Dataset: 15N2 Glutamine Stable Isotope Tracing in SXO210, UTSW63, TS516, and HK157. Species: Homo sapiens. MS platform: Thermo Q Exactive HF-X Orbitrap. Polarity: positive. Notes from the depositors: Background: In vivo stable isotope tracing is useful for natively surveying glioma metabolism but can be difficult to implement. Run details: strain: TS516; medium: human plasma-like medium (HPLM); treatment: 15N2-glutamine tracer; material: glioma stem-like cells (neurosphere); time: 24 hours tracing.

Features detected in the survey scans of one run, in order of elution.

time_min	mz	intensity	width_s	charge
6.76	403.028	3.1e4	10	-
6.77	162.075	3.1e5	8	1
6.77	120.966	2.1e5	16	-
6.77	200.893	1.6e5	15	-
6.77	158.012	1.5e5	27	-
6.77	278.954	1.3e5	13	-
6.77	168.945	1.0e5	12	-
6.77	186.995	9.9e4	13	-
6.77	222.054	8.8e4	20	-
6.77	206.077	8.2e4	15	-
6.77	306.857	8.2e4	12	-
6.77	329.006	8.0e4	12	-
6.77	142.034	6.5e4	17	-
6.77	178.873	6.0e4	7	-
6.77	244.932	4.3e4	13	-
6.77	76.039	3.0e4	13	-
6.79	74.096	3.7e5	9	-
6.79	103.039	3.0e5	8	-
6.79	262.980	1.9e5	15	-
6.79	224.844	1.8e5	15	-
6.79	247.003	1.5e5	14	-
6.79	146.925	1.2e5	13	-
6.79	230.185	1.2e5	15	-
6.79	206.026	9.8e4	6	-
6.79	201.071	9.6e4	13	-
6.79	222.083	4.6e4	34	-
6.79	77.565	3.4e4	15	-
6.81	200.067	3.1e5	7	-
6.81	163.109	2.0e5	8	-
6.81	222.004	1.8e5	17	-
6.81	250.891	1.7e5	15	-
6.81	180.978	1.5e5	13	-
6.81	161.572	9.4e4	5	-
6.81	290.883	9.1e4	10	-
6.81	202.968	8.4e4	19	-
6.81	162.655	8.2e4	7	-
6.81	355.068	8.2e4	24	-
6.81	262.110	7.2e4	9	-
6.81	266.921	7.2e4	8	-
6.81	282.838	5.4e4	24	-
6.81	348.867	5.3e4	13	-
6.81	300.860	5.3e4	13	-
6.81	200.022	5.2e4	10	-
6.81	144.065	4.4e4	15	-
6.81	302.915	4.0e4	21	-
6.81	109.101	3.9e4	14	-
6.81	112.112	3.8e4	33	-
6.81	169.037	3.8e4	21	-
6.81	318.947	3.7e4	14	-
6.81	101.107	3.7e4	15	-
6.81	290.267	2.8e4	10	-
6.83	184.094	2.4e5	9	-
6.83	266.864	2.1e5	14	-
6.83	88.050	1.3e5	19	-
6.83	344.980	1.2e5	9	-
6.83	207.997	1.2e5	6	-
6.83	85.028	1.1e5	9	-
6.83	192.023	8.1e4	5	-
6.83	124.024	8.0e4	15	-
6.83	282.895	5.5e4	10	-
6.83	128.070	5.1e4	13	-
6.83	88.021	4.4e4	20	-
6.83	322.831	4.4e4	14	-
6.83	324.823	4.1e4	9	-
6.83	242.961	4.0e4	13	-
6.83	360.956	3.7e4	15	-
6.83	89.484	3.3e4	10	-
6.83	77.633	3.1e4	10	-
6.83	81.988	3.0e4	15	-
6.85	163.109	1.3e5	12	-
6.85	187.126	7.2e4	8	-
6.85	161.828	5.3e4	7	-
6.85	372.828	4.6e4	13	-
6.85	200.042	3.5e4	21	-
6.85	294.928	3.3e4	16	-
6.87	324.021	8.0e4	6	-
6.87	308.047	7.7e4	5	-
6.87	253.044	7.2e4	8	-
6.87	170.096	5.8e4	17	-
6.87	288.018	2.9e4	8	-
6.89	139.050	3.8e5	7	-
6.89	242.018	3.7e5	8	-
6.89	264.000	1.4e5	9	-
6.89	257.992	1.1e5	8	-
6.89	118.065	9.3e4	7	-
6.89	248.026	9.0e4	7	-
6.89	279.974	8.1e4	8	-
6.89	184.062	5.8e4	38	-
6.89	121.064	5.1e4	6	-
6.89	316.079	4.0e4	6	-
6.89	103.086	3.3e4	6	-
6.89	299.976	3.3e4	9	-
6.89	145.097	3.3e4	6	-
6.89	131.129	3.2e4	13	-
6.91	91.054	4.7e5	12	-
6.91	94.929	2.9e5	20	-
6.91	119.049	2.8e5	8	-
6.91	147.043	2.1e5	8	-
6.91	147.076	1.8e5	13	-
6.91	95.049	1.5e5	7	-
6.91	129.065	6.2e4	42	-
6.91	303.992	4.4e4	7	-
6.91	385.938	3.6e4	5	-
6.91	178.873	2.7e4	6	-
6.95	279.038	2.5e4	15	-
6.97	173.092	3.0e4	6	-
7.03	170.128	1.5e5	15	-
7.03	107.966	1.2e5	20	-
7.05	123.940	6.8e4	21	-
7.05	139.914	6.8e4	22	-
7.05	320.872	5.9e4	29	-
7.05	194.047	3.8e4	12	-
7.05	127.050	2.6e4	6	-
7.07	174.033	1.9e5	13	-
7.07	148.034	5.3e4	7	-
7.07	74.060	4.4e4	8	-
7.07	322.909	4.1e4	16	-
7.09	277.088	2.8e4	8	-
7.11	98.984	1.7e5	7	-
7.11	176.992	1.4e5	6	-
7.11	272.905	5.7e4	6	-
7.11	338.882	4.8e4	41	-
7.11	84.081	3.7e4	33	-
7.13	230.921	9.9e4	6	-
7.13	172.036	4.3e4	6	-
7.13	256.932	3.6e4	5	-
7.13	193.001	3.2e4	23	-
7.17	282.118	1.4e5	18	-
7.17	204.044	4.5e4	22	-
7.17	117.065	3.3e4	13	-
7.18	113.107	3.3e5	18	-
7.18	271.142	2.2e5	12	-
7.18	269.017	1.1e5	12	-
7.18	188.102	5.1e4	8	-
7.18	278.028	5.1e4	11	-
7.18	448.114	5.1e4	9	-
7.18	290.109	4.5e4	15	-
7.18	327.029	4.0e4	8	-
7.18	180.086	3.2e4	14	-
7.18	292.034	3.1e4	15	-
7.18	535.047	2.9e4	6	-
7.20	395.169	3.0e5	6	-
7.20	280.007	2.3e5	8	-
7.20	417.150	2.1e5	6	-
7.20	439.132	1.7e5	6	-
7.20	274.000	1.5e5	8	-
7.20	199.085	1.3e5	6	-
7.20	224.844	1.1e5	6	-
7.20	295.981	1.0e5	8	-
7.20	385.127	1.0e5	7	-
7.20	461.114	9.6e4	6	-
7.20	300.010	9.5e4	6	-
7.20	477.089	9.3e4	6	-
7.20	455.106	9.3e4	7	-
7.20	261.096	9.3e4	5	-
7.20	343.003	6.9e4	6	-
7.20	382.043	5.9e4	19	-
7.20	76.039	5.7e4	18	-
7.20	446.074	5.7e4	9	-
7.20	493.063	4.6e4	6	-
7.20	380.147	4.5e4	8	-
7.20	72.081	4.3e4	9	-
7.20	190.107	3.7e4	16	-
7.20	228.231	3.7e4	19	-
7.20	269.098	3.5e4	13	-
7.20	195.122	3.2e4	13	-
7.20	270.147	3.1e4	9	-
7.20	119.081	2.9e4	9	-
7.20	359.027	2.9e4	18	-
7.20	107.085	2.8e4	22	-
7.20	251.053	2.8e4	12	-
7.22	264.034	2.2e5	8	-
7.22	276.065	1.4e5	6	-
7.22	408.118	1.2e5	7	-
7.22	224.842	8.8e4	12	-
7.22	315.984	8.2e4	8	-
7.22	188.091	6.8e4	15	-
7.22	337.966	6.1e4	6	-
7.22	331.958	5.2e4	6	-
7.22	252.048	5.1e4	7	-
7.22	760.581	4.6e4	7	-
7.22	197.359	4.5e4	6	-
7.22	125.071	4.5e4	7	-
7.22	371.111	4.3e4	9	-
7.22	430.100	3.7e4	8	-
7.22	198.822	3.7e4	6	-
7.22	298.047	3.6e4	7	-
7.22	314.021	3.5e4	6	-
7.22	373.097	3.5e4	9	-
7.22	317.981	3.4e4	9	-
7.22	109.076	3.3e4	15	-
7.22	372.099	3.3e4	19	-
7.22	93.021	3.3e4	18	-
7.24	205.067	1.3e5	9	-
7.24	786.161	9.1e4	11	1
7.24	269.127	4.7e4	9	-
7.24	207.017	4.6e4	27	-
7.24	353.940	3.6e4	11	-
7.24	808.142	3.2e4	8	-
7.24	219.026	2.8e4	18	-
